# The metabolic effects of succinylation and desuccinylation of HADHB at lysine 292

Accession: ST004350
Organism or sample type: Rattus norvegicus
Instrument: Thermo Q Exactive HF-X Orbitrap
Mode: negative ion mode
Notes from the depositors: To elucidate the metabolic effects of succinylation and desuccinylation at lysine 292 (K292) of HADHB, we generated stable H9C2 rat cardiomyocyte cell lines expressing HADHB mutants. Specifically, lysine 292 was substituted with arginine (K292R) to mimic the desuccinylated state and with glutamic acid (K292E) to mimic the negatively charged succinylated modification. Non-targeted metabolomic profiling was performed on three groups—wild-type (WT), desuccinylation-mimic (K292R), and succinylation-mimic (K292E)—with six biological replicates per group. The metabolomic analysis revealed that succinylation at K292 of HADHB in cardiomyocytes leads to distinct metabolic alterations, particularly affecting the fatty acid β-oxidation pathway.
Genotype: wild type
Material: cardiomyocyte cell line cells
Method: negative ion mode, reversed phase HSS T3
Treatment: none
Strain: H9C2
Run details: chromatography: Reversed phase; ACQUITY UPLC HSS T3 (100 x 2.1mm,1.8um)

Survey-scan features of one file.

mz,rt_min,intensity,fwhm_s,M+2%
332.7982,1.01,7.8e6,8,-
274.8387,1.01,7.3e6,8,-
328.8034,1.02,1.2e7,8,-
110.9842,1.06,9.0e6,13,-
105.0179,1.06,8.6e6,6,-
281.0538,1.10,1.1e7,7,-
229.0483,1.10,7.5e6,5,-
133.0129,1.11,5.1e7,5,-
216.9275,1.11,4.2e7,5,-
274.8866,1.11,1.6e7,10,-
332.8439,1.11,1.0e7,10,-
198.9172,1.11,7.3e6,4,-
394.8435,1.11,6.9e6,4,-
96.9686,1.12,1.3e9,7,1
78.9580,1.12,2.0e8,7,-
336.8867,1.12,1.7e7,4,-
314.9043,1.12,1.1e7,7,-
134.8935,1.12,9.1e6,7,-
259.0216,1.12,7.1e6,5,-
194.9451,1.14,6.0e7,5,-
151.0616,1.14,4.8e7,4,-
302.5328,1.14,4.0e7,3,-
305.0681,1.14,2.2e7,4,-
176.9348,1.14,2.0e7,5,-
402.0101,1.14,1.0e7,4,-
306.0747,1.15,3.6e8,4,4
195.0438,1.15,2.6e8,4,2
134.0458,1.15,2.0e8,4,-
96.9589,1.15,1.9e8,4,-
426.0213,1.15,1.4e8,4,2
346.0536,1.15,1.4e8,4,-
191.0184,1.15,9.7e7,4,-
199.0364,1.15,5.7e7,4,-
611.1447,1.15,4.8e7,4,18
170.0230,1.15,4.7e7,4,35
402.9937,1.15,4.7e7,5,-
540.0510,1.15,3.7e7,4,-
112.9363,1.15,3.7e7,4,-
606.0754,1.15,3.2e7,4,-
662.1015,1.15,3.0e7,4,-
148.0425,1.15,2.2e7,4,10
189.0329,1.15,1.8e7,4,-
404.0516,1.15,1.8e7,3,-
760.0806,1.15,1.5e7,4,-
444.0322,1.15,1.3e7,4,-
216.0431,1.15,1.3e7,4,-
87.0077,1.15,1.2e7,10,-
145.0130,1.15,1.2e7,4,-
565.0449,1.15,1.1e7,4,-
272.0887,1.15,1.1e7,4,-
125.0000,1.15,1.1e7,6,-
442.0154,1.15,1.0e7,4,-
194.0381,1.15,9.7e6,4,-
278.0433,1.15,9.2e6,4,-
323.0274,1.15,8.3e6,4,-
341.0384,1.15,8.0e6,4,-
187.0003,1.15,7.7e6,4,-
111.0186,1.15,7.5e6,4,-
89.0233,1.16,4.4e8,8,1
128.0339,1.16,1.9e8,5,-
180.0658,1.16,1.1e8,4,-
279.0388,1.16,1.0e8,4,30
266.0223,1.16,2.4e7,5,-
243.0613,1.16,2.4e7,4,-
328.0586,1.16,1.2e7,4,-
151.0248,1.16,7.5e6,3,-
168.0460,1.17,1.9e8,5,-
204.0222,1.17,2.3e7,4,-
116.0704,1.17,1.5e7,32,-
226.0040,1.20,1.4e7,4,-
130.0862,1.21,4.4e8,7,-
137.1301,1.21,2.6e8,6,-
162.8382,1.22,8.7e6,17,-
332.8442,1.22,7.2e6,15,-
94.9241,1.24,2.4e7,10,-
88.0393,1.24,1.1e7,74,-
188.0451,1.24,9.4e6,12,-
114.0551,1.25,1.4e7,62,-
117.0179,1.26,1.5e7,16,-
180.0659,1.31,2.4e7,3,-
279.0388,1.32,1.4e7,3,-
116.9711,1.47,1.3e7,29,-
203.0483,1.47,1.3e7,9,6
115.0390,1.48,1.1e8,10,1
178.9721,1.48,1.2e7,28,-
365.1352,1.48,1.1e7,9,-
87.0078,1.48,9.4e6,15,-
302.0649,1.51,1.1e8,10,33
134.0463,1.51,4.3e7,9,-
326.1094,1.51,3.1e7,9,2
364.0670,1.51,7.6e6,9,-
94.9241,1.63,1.2e7,9,-
87.0078,1.63,9.6e6,8,-
92.9268,1.66,2.0e7,5,-
246.0745,1.75,1.8e7,13,-
164.0710,1.76,4.1e8,10,1
222.0296,1.76,2.6e7,11,37
351.1329,1.76,1.4e7,7,-
284.0307,1.76,1.3e7,10,-
147.0437,1.76,1.0e7,10,-
293.0538,1.81,1.0e7,9,36
87.0078,1.82,9.7e6,14,-
94.9241,1.83,1.1e7,7,-
117.0546,1.86,1.4e7,10,-
87.0078,1.91,1.0e7,12,-
94.9241,1.92,1.2e7,14,-
686.1376,2.02,9.3e6,8,11
316.0799,2.03,1.3e7,8,-
276.0605,2.05,1.7e7,8,33
338.0614,2.05,9.6e6,8,-
218.1029,2.06,2.8e8,8,1
254.0801,2.06,2.0e7,9,-
300.1069,2.06,9.0e6,9,-
92.9268,2.15,1.6e7,40,-
94.9241,2.15,1.1e7,10,-
514.2120,2.16,9.2e6,6,-
505.9877,2.18,1.1e7,40,-
87.0078,2.18,1.0e7,7,-
179.0379,2.18,7.9e6,16,6
83.0241,2.19,6.9e6,3,-
290.1166,2.24,1.0e7,7,-
208.1137,2.26,2.3e8,7,1
266.0711,2.26,1.8e7,6,31
207.1069,2.26,1.7e7,6,-
434.1841,2.26,9.9e6,5,-
244.0892,2.26,9.3e6,6,44
328.0725,2.26,7.5e6,6,-
203.0821,2.28,2.0e8,6,1
261.0411,2.28,1.5e7,6,36
285.0849,2.28,9.4e6,6,-
239.0592,2.28,8.2e6,7,34
116.0496,2.28,7.1e6,7,-
94.9241,2.32,1.1e7,14,-
87.0078,2.32,9.9e6,4,-
117.0546,2.36,2.1e7,13,-
87.0078,2.36,9.9e6,4,-
198.0318,2.37,1.7e8,5,32
255.9908,2.37,1.0e7,6,62
280.0348,2.37,9.6e6,6,30
181.0502,2.37,9.1e6,11,-
492.6986,2.41,3.4e7,7,-
87.0078,2.43,1.0e7,10,-
449.1839,2.44,3.0e7,7,-
899.3751,2.44,9.7e6,5,11
89.0234,2.47,5.4e7,8,-
219.5625,2.48,7.1e6,5,-
167.0194,2.52,1.2e7,7,-
141.0159,2.54,5.9e7,171,-
89.0234,2.56,4.7e7,4,-
211.0582,2.59,6.9e6,17,-
129.0546,2.61,5.8e8,18,1
94.9241,2.62,1.1e7,12,-
87.0078,2.63,1.0e7,6,-
101.0232,2.64,1.3e7,309,-
332.0596,2.68,4.3e7,5,37
296.0820,2.68,7.8e6,5,-
134.0464,2.70,4.2e7,5,-
356.1018,2.70,2.4e7,5,6
94.9241,2.73,9.2e6,5,-
89.0234,2.75,5.2e7,15,-
771.3154,2.76,1.4e7,6,9
165.0175,2.80,1.2e7,11,-
92.9268,2.81,1.3e7,14,-
89.0234,2.91,4.7e7,14,-
178.0505,2.96,7.6e6,7,-
87.0440,3.08,2.7e7,8,-
87.0078,3.08,1.0e7,20,-
92.9268,3.12,1.1e7,11,-
94.9241,3.13,7.8e6,11,-
89.0234,3.15,4.6e7,17,-
231.0692,3.17,3.1e7,9,4
131.0705,3.30,4.8e7,9,1
231.0805,3.30,1.1e7,7,5
438.6667,3.30,7.8e6,8,-
186.1126,3.36,1.2e7,5,-
209.0451,3.36,1.2e7,7,-
96.9589,3.40,1.2e7,32,-
87.0078,3.41,9.7e6,5,-
274.1114,3.44,1.1e8,5,4
196.1340,3.44,2.1e7,5,-
296.0931,3.44,1.8e7,5,4
240.1241,3.44,8.3e6,5,-
121.0284,3.46,4.1e7,6,-
89.0234,3.49,4.6e7,29,-
87.0078,3.51,1.0e7,6,-
307.1118,3.56,1.5e8,10,4
229.1338,3.56,3.4e7,10,-
351.1010,3.56,1.2e7,10,-
171.0654,3.56,1.2e7,8,-
373.0826,3.56,8.1e6,10,7
173.0815,3.59,1.4e7,7,-
143.0701,3.66,7.3e6,54,-
159.1015,3.70,2.2e7,6,-
87.0078,3.71,1.0e7,5,-
151.0387,3.72,9.1e6,5,-
137.0233,3.81,2.9e7,9,-
78.9580,3.84,1.5e7,11,-
573.2715,3.85,1.5e7,6,10
96.9588,3.91,1.0e7,9,-
87.0078,3.91,9.9e6,3,-
